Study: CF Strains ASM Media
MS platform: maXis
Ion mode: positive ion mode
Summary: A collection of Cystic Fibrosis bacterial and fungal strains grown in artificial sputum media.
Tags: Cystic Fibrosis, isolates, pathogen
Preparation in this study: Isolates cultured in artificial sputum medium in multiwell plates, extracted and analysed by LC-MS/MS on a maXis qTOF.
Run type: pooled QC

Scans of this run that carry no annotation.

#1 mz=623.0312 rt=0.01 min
540.0075;100, 623.0355;84, 477.9869;32, 249.0183;22
413.9734;21, 309.9540;20, 541.0212;20, 296.6783;20
373.9843;20, 103.0105;18, 398.7057;16, 457.9856;16
552.5463;16, 330.9999;16, 331.9570;15, 476.0039;15
352.9453;14, 329.9606;14

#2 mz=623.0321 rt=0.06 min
623.0287;100, 540.0067;95, 558.0173;38, 478.9897;24
477.9909;23, 415.9713;23, 393.9662;22, 395.0150;21
290.9236;19, 214.0595;19, 411.9922;19, 413.9756;19
541.0109;17, 331.9547;16, 287.9476;15, 209.0807;15
437.8948;15, 475.9856;15

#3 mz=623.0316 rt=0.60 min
540.0053;100, 623.0330;65, 373.9684;22, 415.9762;16
602.0195;15, 558.0196;14, 331.9550;14, 208.9744;12
287.9442;12, 263.9666;12, 271.9384;12, 273.7180;12
393.9708;10, 477.9998;10, 476.9955;9, 457.9918;9
477.8499;8, 475.9941;8

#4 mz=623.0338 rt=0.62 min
623.0317;100, 540.0065;67, 558.0141;35, 477.9900;31
475.9982;30, 541.0092;24, 291.9418;23, 455.9818;20
290.9268;17, 248.9809;16, 246.0070;15, 291.0391;15
373.9770;15, 602.0151;15, 352.9577;15, 291.9826;15
354.9308;14, 393.9757;14

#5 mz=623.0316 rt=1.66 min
540.0072;100, 623.0270;87, 477.9907;79, 558.0184;65
475.9870;36, 455.9999;24, 333.9489;23, 393.9698;21
415.9818;21, 373.9624;20, 331.9495;19, 290.0019;18
249.0056;17, 363.0669;16, 332.0892;16, 476.0491;15
218.8543;15, 517.4465;15

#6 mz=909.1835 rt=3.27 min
613.1317;100, 614.1321;66, 615.1381;60, 595.1202;56
301.0756;51, 631.1320;51, 279.0923;37, 597.1248;24
633.0933;24, 596.1196;24, 371.0289;23, 676.0777;21
305.0566;20, 613.2402;19, 280.0980;19, 731.0052;19
372.0202;19, 598.0947;19

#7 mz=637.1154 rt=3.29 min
323.0547;100, 301.0724;28, 394.9994;13, 303.0694;13
80.9548;12, 323.1273;12, 362.9839;11, 617.1700;10
377.2167;10, 304.0646;9, 396.9692;9, 578.9224;9
272.0500;8, 507.9726;8, 324.0608;8, 326.1933;8
455.0011;8, 614.1466;8

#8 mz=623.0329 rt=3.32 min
540.0045;100, 623.0284;89, 393.9655;77, 477.9879;54
413.9822;39, 495.9967;39, 353.9627;38, 541.0078;37
558.0206;34, 373.9728;33, 455.9872;33, 413.2642;32
204.0413;31, 550.8981;31, 230.9880;30, 323.0594;28
491.0288;27, 519.9913;27

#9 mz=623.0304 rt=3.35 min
623.0322;100, 314.9964;67, 539.9999;55, 477.9840;49
541.0089;47, 455.9841;35, 326.9980;34, 131.0027;29
478.9902;29, 411.9763;28, 413.9650;27, 164.9619;27
247.7654;26, 287.1152;26, 559.0276;23, 475.0787;23
558.0179;23, 270.9757;22

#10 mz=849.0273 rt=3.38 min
308.9881;100, 293.0161;34, 314.9936;26, 295.0136;22
309.9888;22, 579.0015;21, 271.0367;20, 310.9826;19
577.0873;14, 302.0817;13, 808.0222;12, 580.4971;12
178.1918;12, 299.6991;11, 273.0328;10, 599.0532;10
294.0153;10, 581.9923;10

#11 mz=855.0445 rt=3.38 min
314.9964;100, 293.0157;52, 271.0300;29, 315.9962;27
607.0167;20, 308.9879;17, 583.0258;17, 580.9980;16
333.0031;13, 272.0336;11, 294.0137;11, 383.0845;11
592.9822;11, 619.9815;10, 309.9857;10, 618.9993;10
619.0629;10, 293.0670;9

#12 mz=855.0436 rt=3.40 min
314.9969;100, 293.0142;54, 316.0053;39, 271.0258;21
156.0379;19, 156.0131;16, 293.0602;15, 562.0018;14
587.1588;14, 658.9479;14, 708.8946;14, 750.9354;14
452.9131;13, 301.9642;13, 637.0060;13, 310.0102;13
606.9852;13, 566.9608;12

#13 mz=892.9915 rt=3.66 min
307.0050;100, 285.0212;63, 328.9841;57, 606.9829;44
624.9911;40, 324.9669;30, 309.0000;30, 483.9843;29
156.0145;24, 626.9940;24, 308.0088;22, 628.9705;21
646.9686;20, 627.9872;19, 287.0250;16, 310.9842;16
629.1392;15, 664.9759;15

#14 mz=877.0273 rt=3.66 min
307.0043;100, 309.0016;44, 308.0068;15, 285.0201;5

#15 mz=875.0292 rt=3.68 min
307.0037;100, 309.0031;22, 308.0071;16, 285.0209;10
325.0105;6, 591.0029;5

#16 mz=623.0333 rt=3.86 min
540.0043;100, 623.0356;88, 558.0223;42, 477.9931;36
393.9777;32, 541.0056;31, 455.9790;31, 415.9722;28
191.9843;23, 412.0814;21, 457.8212;21, 395.9641;20
289.9651;19, 398.4759;19, 216.2582;18, 540.9687;18
413.9717;17, 338.1010;17

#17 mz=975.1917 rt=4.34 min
355.0460;100, 356.0482;18, 333.0639;11, 665.1180;7
357.0430;6

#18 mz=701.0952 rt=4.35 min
355.0457;100, 333.0637;51, 356.0484;30, 357.0438;14
334.0665;11, 335.0628;5

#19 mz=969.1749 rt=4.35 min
659.0970;100, 355.0481;42, 660.1083;19, 311.0817;19
333.0647;19, 661.0958;18, 464.3089;15, 681.0648;14
321.0120;14, 624.9428;13, 456.2190;12, 511.9994;12
662.0979;11, 498.0356;10, 529.9705;10, 467.4323;9
863.7733;9, 335.0630;9

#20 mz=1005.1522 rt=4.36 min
659.1036;100, 333.0639;61, 660.1040;25, 695.0740;22
355.0427;22, 661.1072;17, 952.9718;10, 403.0119;9
355.0837;9, 387.0243;9, 275.9723;9, 616.9234;9
312.0822;8, 324.9810;8, 367.0515;8, 385.0129;8
673.0580;8, 662.1100;8

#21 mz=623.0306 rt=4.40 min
311.0803;100, 623.0294;75, 540.0063;54, 475.9974;27
333.0641;25, 313.0831;25, 312.0811;24, 351.9643;24
455.9810;20, 477.9892;20, 266.9329;20, 222.1258;16
413.9722;15, 459.7617;15, 558.0101;15, 417.9726;15
415.9633;15, 263.7920;15

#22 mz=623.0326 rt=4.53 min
623.0283;100, 540.0079;97, 477.9813;78, 393.9695;61
413.9807;29, 559.0181;28, 560.0338;26, 542.0021;25
415.9671;24, 558.0146;22, 168.0063;22, 619.6515;21
411.7825;21, 105.9913;20, 620.6762;20, 204.9680;20
477.0520;19, 127.9897;19

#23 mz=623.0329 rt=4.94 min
623.0340;100, 540.0063;68, 477.9918;47, 413.9739;39
287.9410;31, 475.9896;26, 509.3445;26, 289.9684;25
455.0691;24, 110.0779;23, 371.9653;21, 221.0196;21
151.0210;20, 393.9719;20, 308.7760;20, 127.9897;19
394.9678;19, 407.9676;19

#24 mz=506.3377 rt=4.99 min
506.3369;100, 335.0408;60, 161.8466;57, 304.9939;55
240.0569;53, 166.9797;52, 280.2050;52, 419.9014;49
250.8220;48, 164.9286;47, 280.8875;47, 470.0850;47
278.1789;45, 282.9903;45, 279.1790;43, 158.0780;41
321.0187;41, 266.0537;39

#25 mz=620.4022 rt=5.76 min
540.0079;100, 455.9834;50, 558.0158;48, 458.0164;39
475.9940;35, 213.0196;28, 618.8689;28, 371.9664;27
333.0029;27, 352.9350;25, 199.1025;25, 292.9279;25
125.9947;24, 254.9949;24, 269.9393;23, 176.0594;23
413.9760;23, 477.9913;23

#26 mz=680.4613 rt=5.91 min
680.4666;100, 336.1205;86, 86.0935;29, 367.0988;27
440.9908;26, 166.1152;24, 410.0698;24, 297.1235;23
324.1642;23, 218.0947;21, 326.1105;21, 460.8839;20
676.9565;19, 423.8947;19, 518.3560;18, 661.0849;18
406.0623;16, 593.2093;16

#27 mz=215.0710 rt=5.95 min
212.1092;100, 184.1134;93, 185.1224;19, 167.0800;17
153.0749;17, 186.0539;16, 177.9689;15, 156.0578;13
182.0949;12, 84.9959;12, 143.8648;12, 45.9730;11
103.9993;11, 115.9991;11, 184.0853;11, 200.1108;10
108.0187;9, 156.0876;9

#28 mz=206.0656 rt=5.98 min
184.1084;100, 119.0894;87, 81.0710;66, 97.9910;57
150.0720;44, 157.1048;44, 146.0762;43, 179.0523;38
163.1820;36, 134.1012;28

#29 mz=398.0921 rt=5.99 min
336.1213;100, 268.0965;38, 258.0857;30, 316.0886;29
276.0916;27, 292.0827;25, 280.0648;24, 337.1252;23
293.0804;19, 398.0880;18, 240.0739;15, 338.1206;15
131.0094;15, 317.0917;14, 299.0818;13, 269.1102;12
310.0710;12, 328.0997;12

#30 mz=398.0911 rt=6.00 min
336.1224;100, 258.0777;43, 268.1004;24, 334.0975;22
131.0026;20, 280.0628;20, 337.1239;20, 316.0879;19
294.1003;19, 398.0963;15, 276.0944;15, 199.0829;15
84.0857;13, 280.2583;13, 292.0969;13, 174.9244;13
299.1004;12, 284.0816;11

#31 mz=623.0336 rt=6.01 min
623.0343;100, 540.0009;78, 336.1178;51, 558.0137;41
477.9901;38, 541.0055;35, 416.9577;34, 245.9464;30
455.9881;28, 391.9787;27, 287.9509;26, 309.0133;25
393.9648;25, 393.7438;23, 448.1326;22, 621.2208;22
264.2735;22, 303.9500;21

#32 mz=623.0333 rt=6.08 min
540.0073;100, 623.0256;44, 477.9914;43, 455.9912;35
351.9515;29, 393.9651;27, 123.0945;26, 175.1192;25
531.0419;23, 414.9958;22, 478.9925;20, 129.1031;20
338.1265;20, 248.9778;19, 385.2041;19, 545.9595;19
190.9940;19, 290.9374;19

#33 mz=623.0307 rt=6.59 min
540.0135;100, 623.0313;92, 413.9780;45, 477.9914;31
393.9729;26, 558.0259;26, 203.0232;25, 535.4850;23
416.9822;22, 621.4456;21, 457.9746;20, 211.0312;20
309.9542;20, 286.0047;20, 345.2435;20, 415.9720;20
115.0761;19, 229.9620;19

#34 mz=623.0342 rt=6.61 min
623.0255;100, 540.0114;92, 477.9928;65, 393.9679;56
415.9691;43, 311.0046;41, 126.9975;39, 237.9579;38
143.1146;36, 351.9478;35, 308.9398;33, 172.9895;32
340.9793;30, 457.9853;30, 414.9668;29, 123.9980;28
203.9843;28, 274.9338;28

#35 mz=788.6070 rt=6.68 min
184.0761;100, 605.5494;18, 524.4065;15, 455.7433;14
552.9529;13, 117.0978;12, 606.5511;12, 697.0099;12
724.9358;12, 164.9312;12, 637.4573;12, 343.1855;11
371.1642;11, 183.9477;11, 638.8031;11, 185.0773;11
181.0957;11, 186.0783;11

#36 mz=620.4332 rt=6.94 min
541.0109;100, 540.0062;57, 415.9739;43, 469.0191;37
558.0111;37, 602.0487;36, 477.9923;35, 321.2395;33
413.9889;33, 165.0895;33, 204.9736;33, 353.9514;33
395.9796;33, 331.9502;32, 84.0803;31, 271.9384;31
394.0161;31, 434.3247;31

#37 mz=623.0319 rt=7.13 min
623.0339;100, 477.9903;69, 540.0027;68, 558.0151;55
351.9561;49, 455.9881;38, 289.0010;33, 351.9871;31
274.9329;31, 290.9541;31, 526.4067;30, 111.0854;29
341.0641;29, 620.4225;29, 95.0985;29, 184.0702;28
352.9648;27, 559.0321;27

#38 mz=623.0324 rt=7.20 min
623.0342;100, 540.0064;70, 558.0156;35, 353.9576;32
475.9854;31, 279.2641;27, 393.9606;26, 176.0698;26
513.4661;25, 292.9340;25, 614.4120;25, 309.9503;24
264.2766;23, 151.0134;23, 137.9939;22, 329.9557;22
268.0059;21, 321.1255;21

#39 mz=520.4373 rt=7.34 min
242.2857;100, 243.2856;47, 176.0702;11, 184.0774;11
239.0913;10, 205.0907;9, 121.0609;9, 232.1015;8
188.0305;8, 317.0004;8, 149.0242;8, 244.2829;8
324.9347;8, 333.2392;7, 518.3298;7, 241.1736;7
340.3087;6, 504.5159;6

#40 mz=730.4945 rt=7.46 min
184.0750;100, 87.0256;11, 476.2707;10, 264.2736;10
301.1440;10, 139.0655;9, 298.9973;9, 340.7998;9
134.0690;9, 444.3702;9, 451.3660;9, 198.8670;8
591.5463;8, 587.6162;8, 730.4912;8, 86.0953;8
474.1863;7, 377.2783;7

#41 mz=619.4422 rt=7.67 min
619.4441;100, 540.0051;85, 393.9715;48, 493.9622;34
155.9211;34, 475.9756;34, 478.3639;32, 363.2565;31
242.2765;30, 458.0121;30, 558.0128;29, 601.2782;29
415.9800;27, 461.3790;27, 477.9849;26, 574.3301;25
155.1105;23, 269.9294;23

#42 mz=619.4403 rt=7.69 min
619.4322;100, 477.9953;57, 558.0151;46, 475.9995;35
540.0090;28, 283.2680;27, 433.9809;27, 415.9817;27
577.0228;24, 268.9886;24, 176.1068;24, 317.1520;23
113.9677;22, 492.3598;22, 296.8837;21, 469.8201;21
617.5401;21, 316.1581;20

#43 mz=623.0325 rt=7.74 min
623.0292;100, 540.0060;93, 477.7206;55, 245.9382;50
558.0150;48, 219.1381;46, 289.9416;46, 336.1334;46
227.9857;44, 477.9814;44, 621.4412;44, 332.9484;43
291.9364;43, 560.0806;43, 495.3460;42, 184.0690;41
313.2946;41, 393.9845;41

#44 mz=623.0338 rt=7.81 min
623.0325;100, 540.0113;75, 455.9850;68, 621.4327;56
558.0193;55, 146.9809;52, 353.9563;52, 249.9005;42
477.9905;42, 177.0074;42, 620.4467;42, 286.9330;41
413.6600;41, 248.9835;39, 291.9347;38, 391.9888;37
533.3065;37, 274.9360;35

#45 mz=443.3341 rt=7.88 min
443.3325;100, 142.9530;18, 441.1743;17, 337.9470;14
95.0888;12, 198.9706;11, 213.1298;11, 262.1096;10
341.2475;10, 217.1738;9, 284.2624;9, 279.8092;8
225.8985;6

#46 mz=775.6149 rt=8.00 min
184.0744;100, 264.2738;23, 108.0911;15, 773.5518;15
380.3235;14, 215.0701;14, 392.2902;14, 773.6735;14
252.2662;14, 180.1422;14, 575.5606;13, 611.8978;13
341.2994;13, 574.5603;13, 635.4822;13, 522.9241;13
725.5522;13, 464.3390;13

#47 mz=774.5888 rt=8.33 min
184.0755;100, 264.2715;65, 633.5716;24, 185.0800;21
574.5583;20, 79.9954;18, 420.2112;17, 117.0871;16
253.2837;15, 161.0788;15, 134.0898;14, 167.9856;14
422.1531;14, 564.5634;14, 613.5505;13, 387.1921;13
149.1288;13, 215.0524;13

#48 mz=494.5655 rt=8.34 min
494.5637;100, 251.0550;11, 253.1444;10, 251.1495;9
307.1187;9, 353.1104;9, 184.0716;8, 439.2308;8
282.2852;8, 492.0995;8, 233.1864;8, 308.1193;7
242.2827;7, 242.3043;7, 243.2893;7, 312.3206;7
270.3199;7, 203.1080;7

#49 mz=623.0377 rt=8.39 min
623.0289;100, 540.0087;98, 264.2670;63, 475.9963;47
324.3682;42, 558.0237;42, 268.9897;42, 477.9855;42
229.9951;41, 494.0373;40, 155.1056;38, 345.0033;37
541.0142;37, 248.9995;36, 331.9552;35, 351.9590;35
306.2589;32, 455.9797;32

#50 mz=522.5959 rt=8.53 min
522.5981;100, 270.3176;27, 184.0772;15, 267.2289;15
206.9449;14, 265.2796;14, 264.3189;13, 111.1147;12
514.2596;12, 459.7624;11, 333.0574;9, 465.3715;9
139.0210;9, 298.3516;9, 278.1592;9, 164.9338;8
518.4830;8, 503.3551;8

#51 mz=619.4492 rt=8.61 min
175.1308;100, 604.5990;68, 117.0949;63, 353.2636;47
444.1481;47, 146.1123;44, 340.3265;43, 233.1901;41
583.6284;41, 101.0987;39, 184.0717;37, 372.6593;37
477.9959;37, 265.2730;35, 617.3148;34, 335.2556;32
177.1186;32, 235.1302;32

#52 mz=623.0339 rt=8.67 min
539.9995;100, 264.2632;99, 558.0139;72, 237.2381;58
228.1689;57, 440.4258;57, 289.9785;56, 451.1929;53
245.9944;52, 95.0152;51, 351.9611;51, 353.9590;51
620.3663;50, 287.9477;50, 272.9294;49, 621.3499;49
252.2706;47, 619.4387;47

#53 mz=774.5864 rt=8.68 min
184.0751;100, 185.0772;24, 186.0783;19, 634.5976;16
629.5457;15, 721.0876;13, 632.6236;13, 135.1230;13
419.4375;13, 252.2698;12, 222.0136;12, 446.9174;12
574.5641;12, 456.4014;12, 566.2462;11, 756.6549;10
330.2952;10, 339.2860;10

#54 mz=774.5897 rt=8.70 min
184.0746;100, 264.2724;16, 265.2738;15, 774.6004;9
575.5582;9, 385.2827;8, 632.5851;8, 186.0772;7
214.0652;7, 574.5699;7, 380.2958;7, 392.2856;7
562.5456;7, 772.5966;7, 138.0593;7, 495.5715;6
661.6061;6, 247.2460;6

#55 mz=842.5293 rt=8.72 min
184.0750;100, 782.5577;32, 204.0856;21, 783.5720;18
839.6540;17, 723.4856;15, 756.5511;15, 784.5737;14
724.5099;13, 78.0623;13, 840.6733;12, 580.5539;12
842.5315;11, 86.0972;11, 661.6218;11, 194.2160;11
620.6268;11, 779.6670;11

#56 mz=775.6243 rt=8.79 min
184.0755;100, 775.6146;14, 634.5887;13, 97.1037;10
82.0783;10, 263.7731;9, 264.2685;9, 366.1570;9
474.3382;9, 242.2891;9, 88.0392;8, 613.4770;8
246.0038;8, 185.0753;8, 186.0838;8, 124.9982;8
635.6071;8, 693.9960;8

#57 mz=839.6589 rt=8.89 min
184.0750;100, 782.5670;42, 579.5240;28, 146.9875;19
577.5121;18, 781.5847;17, 780.5804;16, 756.5527;13
657.2170;13, 722.4603;12, 86.0991;12, 164.0110;12
652.5854;12, 777.1270;12, 186.0838;11, 599.5013;11
601.5175;11, 665.6317;11

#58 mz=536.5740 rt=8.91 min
536.5773;100, 266.2825;21, 256.2670;20, 397.3571;19
139.0584;18, 282.2864;18, 276.2098;13, 285.2976;12
270.3116;12, 88.0764;11, 165.0103;10, 272.2629;10
492.5529;10, 282.1049;9, 284.2975;9, 355.0779;9
299.2997;9, 299.3307;9

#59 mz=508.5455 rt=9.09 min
508.5450;100, 284.2925;13, 93.0760;13, 155.0215;12
385.2467;12, 256.2687;11, 257.2677;10, 115.9648;10
232.0587;10, 284.1754;10, 254.2908;9, 449.2148;9
98.9892;9, 242.2890;9, 498.2437;8, 285.1756;8
283.2112;8, 501.3634;8

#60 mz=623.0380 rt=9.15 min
623.0368;100, 264.2697;94, 540.0449;47, 265.2734;46
393.9694;46, 121.0696;43, 137.1339;41, 456.0003;40
540.0045;38, 413.9750;37, 479.0025;37, 351.9578;35
371.1534;33, 253.2810;33, 621.5192;33, 229.1973;32
274.9465;32, 496.0019;30

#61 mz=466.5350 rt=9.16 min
466.5341;100, 260.0033;14, 184.0694;10, 255.0589;9
270.3188;9, 214.2432;8, 437.7625;8, 216.1444;7
180.0356;6, 197.0495;6, 345.7355;6, 216.9196;5
312.7607;5, 431.1870;4, 462.4609;4

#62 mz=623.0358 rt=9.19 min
540.0095;100, 264.2644;54, 265.2722;53, 558.0115;34
310.9388;29, 252.2697;28, 270.2403;28, 140.0732;27
456.0011;25, 478.0214;23, 270.9695;23, 398.9684;22
229.7936;21, 342.3654;21, 414.9922;21, 478.9911;21
620.3899;21, 237.1283;20

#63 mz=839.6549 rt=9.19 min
184.0747;100, 778.6160;30, 782.5712;26, 579.5318;20
783.5762;19, 185.0827;16, 836.6049;16, 351.2757;14
723.5943;14, 780.6150;14, 723.5051;13, 204.0956;11
722.5359;11, 164.0061;10, 186.0856;10, 483.3733;10
131.0916;10, 580.5298;10

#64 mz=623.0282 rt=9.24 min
264.2717;100, 540.0014;71, 623.0302;66, 455.9805;52
190.9744;37, 265.2722;37, 253.2740;37, 621.3634;37
206.9733;35, 338.3379;35, 104.1067;35, 308.2936;34
413.9631;34, 415.9733;34, 242.2763;33, 252.2697;33
157.1720;33, 282.2883;33

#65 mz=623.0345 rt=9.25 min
623.0298;100, 604.6049;34, 265.2714;31, 159.1445;27
539.9979;27, 264.2664;22, 605.6107;19, 620.5915;16
341.3172;16, 520.3990;15, 609.4849;15, 620.5321;14
621.3593;14, 444.9526;14, 574.5872;14, 87.0422;13
542.0179;13, 585.2476;13

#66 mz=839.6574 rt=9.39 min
184.0761;100, 579.5325;28, 782.5588;25, 781.5918;15
577.5174;13, 580.5273;13, 313.2736;12, 125.0984;12
580.6405;12, 777.5977;12, 183.8587;11, 115.0782;11
720.6605;11, 723.4896;11, 104.1088;11, 600.5065;11
778.6164;11, 467.2516;11

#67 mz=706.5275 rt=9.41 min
184.0748;100, 117.0908;10, 185.0774;10, 565.5553;9
564.5558;9, 233.1756;8, 703.5790;7, 605.5450;7
118.0992;7, 345.2177;7, 704.6723;6, 706.5354;6
115.0770;6, 341.3065;6, 606.5471;5, 495.2933;5
339.3007;5, 581.4218;5

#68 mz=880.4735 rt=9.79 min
305.9812;100, 306.9832;35, 577.5309;30, 184.0699;18
208.1420;16, 809.5938;16, 444.2656;15, 880.4753;14
195.0008;14, 146.9810;13, 104.1111;13, 281.9749;13
858.2493;13, 690.6641;12, 624.2322;12, 91.0410;12
177.1505;12, 109.1040;12

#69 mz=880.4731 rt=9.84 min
305.9830;100, 306.9793;27, 172.9452;20, 249.1063;18
880.4642;18, 86.0991;17, 104.1088;15, 307.9844;15
441.1873;15, 133.0858;14, 322.0257;14, 312.3420;13
202.1349;13, 498.3061;13, 239.2417;13, 626.2502;13
191.1313;12, 290.9847;12

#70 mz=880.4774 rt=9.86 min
305.9820;100, 880.4727;68, 184.0782;34, 268.0049;25
306.9820;23, 303.9839;21, 575.5029;19, 133.0948;18
307.0107;18, 184.1094;17, 577.5187;17, 826.6554;16
157.0849;16, 563.3687;15, 283.2712;15, 308.9747;15
668.4751;14, 565.2528;14

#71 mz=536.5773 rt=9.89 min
536.5777;100, 282.2815;13, 284.2939;12, 282.3206;4
534.5585;3, 88.0775;3, 278.2920;3, 299.3380;3
285.3066;3, 176.0780;3, 345.2363;3, 523.2286;3
271.3162;3, 184.0746;3, 254.2497;3, 533.3290;3
95.0870;2, 268.2976;2

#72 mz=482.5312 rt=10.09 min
480.5479;100, 254.2852;55, 482.5318;53, 480.5067;34
284.3333;17, 115.0805;16, 255.2302;16, 136.0466;15
371.3218;15, 464.5241;15, 127.1322;15, 243.2804;13
311.2086;13, 284.2931;13, 429.2943;13, 256.2315;12
343.9782;12, 115.9671;11

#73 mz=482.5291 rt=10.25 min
482.5300;100, 480.5487;94, 254.2804;32, 464.5172;21
256.2623;20, 283.2582;19, 465.5157;16, 87.0460;11
314.3055;11, 382.1981;11, 357.1978;11, 256.2951;10
387.2316;10, 214.1761;10, 423.4696;10, 258.2838;9
462.7041;9, 479.0428;9

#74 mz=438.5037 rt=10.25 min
438.5040;100, 436.3574;14, 242.2835;11, 315.1554;10
191.0325;9, 266.7192;9, 182.1165;9, 270.3120;9
158.1157;8, 175.0955;8, 397.0169;8, 420.2564;8
184.0746;8, 182.8952;7, 341.2075;6, 209.0867;6
402.9683;6, 198.8559;5
